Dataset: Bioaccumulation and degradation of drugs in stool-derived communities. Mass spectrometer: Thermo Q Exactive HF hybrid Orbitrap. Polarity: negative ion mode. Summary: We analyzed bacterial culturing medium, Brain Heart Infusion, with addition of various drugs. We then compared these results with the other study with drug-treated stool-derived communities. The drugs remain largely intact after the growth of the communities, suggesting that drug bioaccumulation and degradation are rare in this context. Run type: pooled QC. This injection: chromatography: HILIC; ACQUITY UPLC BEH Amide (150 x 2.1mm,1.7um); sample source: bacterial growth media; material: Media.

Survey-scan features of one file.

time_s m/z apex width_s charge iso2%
23 239.129 5.8e5 3 - -
23 381.338 4.6e5 2 - -
23 365.216 3.1e5 2 - -
23 381.211 2.4e5 2 - -
23 423.385 1.9e5 2 - -
24 543.047 1.3e6 3 - -
24 297.244 1.2e6 2 - -
24 255.038 5.7e5 2 - -
24 547.017 4.4e5 2 - -
24 118.050 4.4e5 11 - -
24 338.162 2.8e5 2 - -
24 549.014 2.5e5 2 - -
24 367.286 2.5e5 2 - -
24 545.019 2.4e5 2 - -
24 291.088 1.3e6 2 - -
24 109.029 1.2e6 1 - -
24 283.119 1.2e6 2 - -
24 403.307 1.0e6 3 1 -
24 61.987 1.0e6 5 - -
24 339.109 9.2e5 2 - -
24 255.197 9.0e5 2 - -
24 299.114 5.7e5 2 - -
24 325.239 5.6e5 2 - -
24 269.212 5.4e5 2 - -
24 365.246 4.2e5 2 - -
24 387.115 4.1e5 9 - -
24 179.056 3.6e5 5 - -
24 104.034 3.5e5 9 - -
24 141.045 2.8e5 2 - -
24 397.332 2.6e5 2 - -
24 369.265 2.4e5 2 - -
24 502.224 2.4e5 2 - -
24 439.380 1.3e5 2 - -
25 375.275 1.3e6 2 1 -
25 203.107 1.1e6 2 - -
25 283.192 8.9e5 2 - -
25 313.238 8.6e5 2 - -
25 405.080 8.4e5 2 1 -
25 329.061 8.4e5 1 - -
25 299.259 7.5e5 1 - -
25 383.281 7.1e5 2 - -
25 311.223 6.7e5 2 - -
25 354.083 6.6e5 2 - -
25 239.092 6.2e5 2 - -
25 269.176 5.6e5 2 - -
25 271.228 4.9e5 2 - -
25 369.301 4.5e5 2 - -
25 194.118 4.4e5 2 - -
25 327.218 4.0e5 2 - -
25 411.348 3.3e5 1 - -
25 343.249 2.9e5 2 - -
25 313.202 2.5e5 2 - -
25 186.056 2.3e5 2 - -
25 419.229 2.1e5 2 - -
25 341.197 2.0e5 3 - -
25 397.296 2.0e5 1 - -
25 391.161 1.7e5 4 - -
25 141.001 1.0e6 2 - -
25 127.039 1.0e6 2 - -
25 180.066 9.6e5 2 - -
25 241.144 9.1e5 2 - -
25 243.124 9.0e5 2 - -
25 293.176 6.4e5 2 - -
25 341.233 6.4e5 2 - -
25 327.254 5.6e5 2 - -
25 359.171 4.9e5 2 - -
25 329.233 4.8e5 2 - -
25 403.197 4.6e5 2 - -
25 343.176 4.5e5 2 - -
25 198.149 4.3e5 1 - -
25 419.193 4.3e5 2 - -
25 111.044 3.9e5 2 - -
25 255.160 3.7e5 2 - -
25 285.134 3.6e5 2 - -
25 301.129 3.5e5 2 - -
25 347.171 3.4e5 2 - -
25 211.134 3.3e5 2 - -
25 389.182 3.3e5 2 - -
25 285.171 3.0e5 3 - -
25 373.187 2.9e5 2 - -
25 357.155 2.9e5 2 - -
25 271.155 2.9e5 3 - -
25 343.213 2.8e5 2 - -
25 215.165 2.8e5 2 - -
25 385.260 2.7e5 2 - -
25 275.114 2.7e5 2 - -
25 301.166 2.7e5 3 - -
25 417.213 2.5e5 2 - -
25 283.155 2.5e5 2 - -
25 433.208 2.4e5 3 - -
25 431.229 2.3e5 2 - -
25 313.130 2.3e5 2 - -
25 297.171 2.2e5 2 - -
25 331.176 2.2e5 3 - -
25 333.018 2.2e5 3 - -
25 447.224 2.2e5 1 - -
25 313.166 2.2e5 2 - -
25 323.014 2.2e5 12 - -
25 287.032 2.1e5 3 - -
25 343.140 2.1e5 2 - -
25 341.160 2.0e5 3 - -
25 373.150 2.0e5 2 - -
25 361.187 2.0e5 2 - -
25 211.097 1.9e5 2 - -
25 387.166 1.8e5 2 - -
25 319.039 1.8e5 4 - -
25 329.197 1.7e5 2 - -
25 369.036 1.7e5 3 - -
25 401.218 1.6e5 2 - -
25 377.145 1.6e5 3 - -
25 359.135 1.6e5 2 - -
25 303.027 1.5e5 4 - -
25 321.018 1.5e5 5 - -
25 225.076 1.4e5 2 - -
25 315.108 1.3e5 2 - -
25 150.055 1.5e6 2 - -
25 469.031 1.5e6 1 - -
25 199.097 1.3e6 2 - -
25 204.066 1.3e6 2 - -
25 164.035 1.1e6 2 - -
25 273.135 1.1e6 2 1 -
25 172.040 1.1e6 2 - -
25 317.124 9.7e5 2 - -
25 289.129 9.2e5 2 - -
25 257.103 9.0e5 2 - -
25 259.119 8.5e5 5 - -
25 271.192 8.1e5 2 - -
25 209.004 8.0e5 2 - -
25 176.997 7.6e5 2 - -
25 223.020 7.6e5 2 - -
25 285.207 7.2e5 2 - -
25 317.161 6.5e5 2 - -
25 99.044 6.5e5 2 - -
25 459.280 6.1e5 2 - -
25 255.088 5.9e5 2 - -
25 241.108 5.8e5 2 - -
25 155.071 5.7e5 2 - -
25 271.119 5.6e5 2 - -
25 299.186 5.5e5 2 - -
25 241.010 5.5e5 3 - -
25 361.151 5.5e5 2 - -
25 172.080 5.2e5 1 - -
25 227.129 5.2e5 2 - -
25 303.145 5.2e5 2 - -
25 315.145 5.0e5 2 - -
25 333.156 5.0e5 2 - -
25 171.102 4.8e5 2 - -
25 214.108 4.8e5 2 - -
25 299.150 4.7e5 2 - -
25 313.177 4.7e5 2 - -
25 213.113 4.6e5 2 - -
25 273.017 4.5e5 2 - -
25 255.026 4.5e5 2 - -
25 214.087 4.5e5 2 - -
25 305.161 4.4e5 2 - -
25 331.140 4.2e5 3 - -
25 128.996 4.2e5 2 - -
25 367.231 4.0e5 2 - -
25 243.087 4.0e5 2 - -
25 227.092 4.0e5 2 - -
25 228.160 3.8e5 1 - -
25 269.140 3.7e5 2 - -
25 375.166 3.6e5 2 - -
25 303.109 3.6e5 2 - -
25 329.161 3.6e5 2 - -
25 205.029 3.4e5 2 - -
25 319.140 3.3e5 2 - -
25 259.001 3.2e5 4 - -
25 347.135 3.1e5 1 - -
25 214.145 3.1e5 2 - -
25 245.139 3.1e5 2 - -
25 375.203 3.0e5 2 - -
25 259.155 2.9e5 2 - -
25 379.198 2.9e5 2 - -
25 237.035 2.9e5 2 - -
25 299.016 2.8e5 3 - -
25 155.873 2.7e5 2 - -
25 255.124 2.7e5 2 - -
25 287.150 2.6e5 2 - -
25 219.008 2.5e5 2 - -
25 315.181 2.5e5 2 - -
25 261.098 2.5e5 2 - -
25 221.024 2.4e5 2 - -
25 407.193 2.3e5 3 - -
25 225.113 2.3e5 2 - -
25 251.014 2.2e5 2 - -
25 377.182 2.2e5 2 - -
25 387.203 2.2e5 3 - -
25 319.231 2.2e5 2 - -
25 357.192 2.1e5 2 - -
25 301.012 2.0e5 5 - -
25 269.103 1.9e5 3 - -
25 315.027 1.9e5 3 - -
25 173.022 1.9e5 3 - -
25 297.134 1.8e5 2 - -
25 145.008 1.8e5 2 - -
25 417.177 1.8e5 2 - -
25 283.021 1.7e5 5 - -
25 171.007 1.7e5 2 - -
25 333.119 1.7e5 4 - -
25 269.005 1.6e5 3 - -
25 385.187 1.6e5 3 - -
25 317.006 1.6e5 4 - -
25 365.024 1.4e5 5 - -
25 297.037 1.3e5 2 - -
26 382.142 1.4e6 2 - -
26 229.098 1.4e6 3 1 -
26 149.024 1.1e6 2 - -
26 144.991 1.0e6 2 - -
26 79.956 9.8e5 2 - -
26 123.008 8.8e5 5 - -
26 243.160 8.3e5 2 - -
26 186.040 8.2e5 1 - -
26 153.022 8.0e5 2 - -
26 174.056 7.9e5 2 - -
26 181.050 7.8e5 2 - -
26 277.184 7.6e5 2 - -
26 235.926 7.5e5 2 - -
26 226.018 7.3e5 2 - -
26 217.018 7.2e5 2 - -
26 135.970 6.0e5 2 - -
26 215.038 5.4e5 2 - -
26 153.019 5.4e5 1 - -
26 201.022 5.4e5 2 - -
26 172.991 5.4e5 2 - -
26 291.200 5.3e5 2 - -
26 299.161 5.0e5 2 - -
26 428.186 4.9e5 2 - -
26 249.153 4.5e5 2 - -
26 92.995 4.3e5 2 - -
26 325.093 3.8e5 2 - -
26 391.198 3.8e5 3 - -
26 257.176 3.4e5 2 - -
26 311.169 3.3e5 2 - -
26 305.216 3.2e5 2 - -
26 230.013 3.2e5 1 - -
26 287.114 3.0e5 3 - -
26 305.124 2.7e5 2 - -
26 239.997 2.7e5 2 - -
26 188.002 2.5e5 2 - -
26 363.203 2.5e5 2 - -
26 179.034 2.5e5 4 - -
26 173.093 2.5e5 3 - -
26 96.959 2.3e5 5 - -
26 239.015 2.2e5 3 - -
26 363.166 2.2e5 2 - -
26 317.197 2.1e5 2 - -
26 212.002 2.1e5 2 - -
26 325.184 2.1e5 4 - -
26 188.071 1.9e5 2 - -
26 281.025 1.8e5 4 - -
26 313.032 1.7e5 4 - -
26 329.124 1.7e5 3 - -
26 331.023 1.6e5 4 - -
26 127.000 7.9e5 2 - -
26 336.859 7.5e5 2 - -
26 102.948 6.9e5 9 - -
26 354.240 3.1e5 2 - -
26 144.943 2.7e5 8 - -
26 252.948 2.0e5 2 - -
26 189.931 1.7e5 5 - -
27 94.994 1.1e6 2 - -
27 213.070 7.0e5 6 - -
27 183.848 3.0e5 2 - -
27 165.019 2.4e5 4 - -
27 399.132 1.5e5 2 - -
27 181.098 1.5e6 6 1 -
27 255.822 7.8e5 3 - -
27 358.150 7.5e5 2 - -
27 175.061 7.3e5 3 - -
27 128.948 7.0e5 2 - -
27 173.926 3.7e5 3 - -
27 197.808 3.4e5 3 - -
27 180.899 3.2e5 3 - -
27 195.811 3.1e5 2 - -
27 372.114 2.6e5 3 - -
27 151.051 2.5e5 5 - -
27 259.816 2.3e5 2 - -
27 199.805 1.9e5 3 - -
27 229.937 1.8e5 11 - -
27 139.006 1.7e5 2 - -
27 205.839 1.5e5 2 - -
27 207.836 1.5e5 2 - -
27 160.841 1.0e6 5 - -
27 162.838 9.7e5 5 - -
27 307.153 9.1e5 2 - -
27 130.943 7.7e5 3 - -
27 257.819 7.2e5 3 - -
27 187.861 5.9e5 3 - -
27 280.134 5.1e5 2 - -
27 328.119 4.6e5 2 - -
27 242.013 4.4e5 3 - -
27 189.858 3.7e5 3 - -
27 164.836 3.1e5 5 - -
27 166.087 3.0e5 3 - -
27 136.909 1.8e5 2 - -
27 248.922 1.5e5 2 - -
27 99.925 1.5e5 8 - -
28 129.055 1.3e6 2 - -
28 129.019 3.2e5 3 - -
28 215.033 2.5e5 5 - -
28 421.187 1.6e5 2 - -
28 102.956 1.5e5 2 - -
28 377.086 1.4e5 4 - -
28 167.931 1.4e5 2 - -
28 231.089 1.1e6 6 1 -
28 214.087 1.1e6 2 - -
28 116.928 1.1e6 4 - -
28 71.013 4.8e5 2 - -
28 222.113 4.3e5 3 - -
28 240.911 2.8e5 3 - -
28 263.114 2.5e5 8 - -
28 256.192 2.4e5 2 - -
28 173.118 2.0e5 3 - -
28 168.066 1.8e5 15 - -
29 253.062 1.5e6 2 1 -
29 171.066 1.3e6 2 - -
29 208.098 9.5e5 2 - -
29 173.081 9.1e5 3 - -
29 184.134 7.1e5 2 - -
29 189.040 4.4e5 4 - -
29 140.985 2.9e5 3 - -
29 198.059 2.8e5 2 - -
29 141.055 2.5e5 3 - -
29 152.071 2.0e5 3 - -
29 214.108 1.5e6 2 - -
29 159.102 1.2e6 3 - -
29 172.080 7.6e5 2 - -
29 228.160 7.5e5 2 - -
29 125.060 6.2e5 3 - -
29 229.144 6.1e5 3 - -
29 276.124 6.0e5 3 - -
29 112.040 3.7e5 2 - -
29 194.082 3.4e5 3 - -
29 262.109 2.9e5 3 - -
29 239.092 2.2e5 3 - -
29 194.045 1.9e5 9 - -
29 181.087 1.8e5 2 - -
29 145.086 1.1e6 3 - -
29 138.055 9.1e5 3 - -
29 313.177 8.1e5 3 1 -
29 226.108 6.8e5 3 1 -
29 115.039 6.3e5 3 - -
29 169.050 6.0e5 2 - -
29 260.096 4.4e5 3 - -
29 217.108 4.4e5 6 - -
29 183.066 3.9e5 4 - -
29 170.118 3.0e5 2 - -
29 158.064 3.0e5 2 - -
29 153.055 2.3e5 2 - -
29 256.098 2.2e5 3 - -
29 206.064 2.1e5 2 - -
29 225.077 2.1e5 3 - -
29 325.177 2.0e5 3 - -
29 141.091 1.6e5 2 - -
29 266.140 1.3e5 2 - -
30 214.145 1.1e6 3 - -
30 157.050 7.4e5 4 - -
30 401.193 5.3e5 3 1 -
30 169.086 4.1e5 4 - -
30 283.076 3.9e5 2 - -
30 300.018 3.5e5 3 - -
30 128.107 3.3e5 3 - -
30 325.966 2.6e5 3 - -
30 212.129 2.5e5 3 - -
30 157.086 2.4e5 4 - -
30 500.262 2.4e5 2 - -
30 154.050 2.4e5 6 - -
30 242.082 1.8e5 2 - -
30 132.867 1.8e5 12 - -
30 258.052 1.6e5 3 - -
30 380.156 1.5e5 3 - -
30 332.135 1.5e5 3 - -
30 347.161 1.5e5 2 - -
30 111.081 1.5e5 3 - -
30 211.061 1.4e5 9 - -
30 285.071 1.4e5 2 - -
30 346.023 1.3e5 2 - -
30 239.140 1.1e6 3 1 -
30 268.080 6.9e5 3 - -
30 212.093 4.5e5 4 - -
30 213.077 4.0e5 5 - -
30 341.021 4.0e5 3 - -
30 139.076 2.7e5 4 - -
30 248.093 2.5e5 3 - -
30 353.101 1.4e5 2 - -
31 229.108 1.1e6 3 1 -
31 262.145 7.5e5 3 1 -
31 190.087 6.8e5 6 - -
31 401.230 6.8e5 2 - -
31 215.129 5.6e5 3 - -
31 153.022 5.3e5 2 - -
31 235.080 4.5e5 5 - -
31 314.123 3.2e5 2 - -
31 182.118 2.6e5 3 - -
31 201.040 2.6e5 3 - -
31 130.032 2.5e5 4 - -
31 268.117 2.2e5 2 - -
31 248.129 2.0e5 3 - -
31 179.001 1.9e5 2 - -
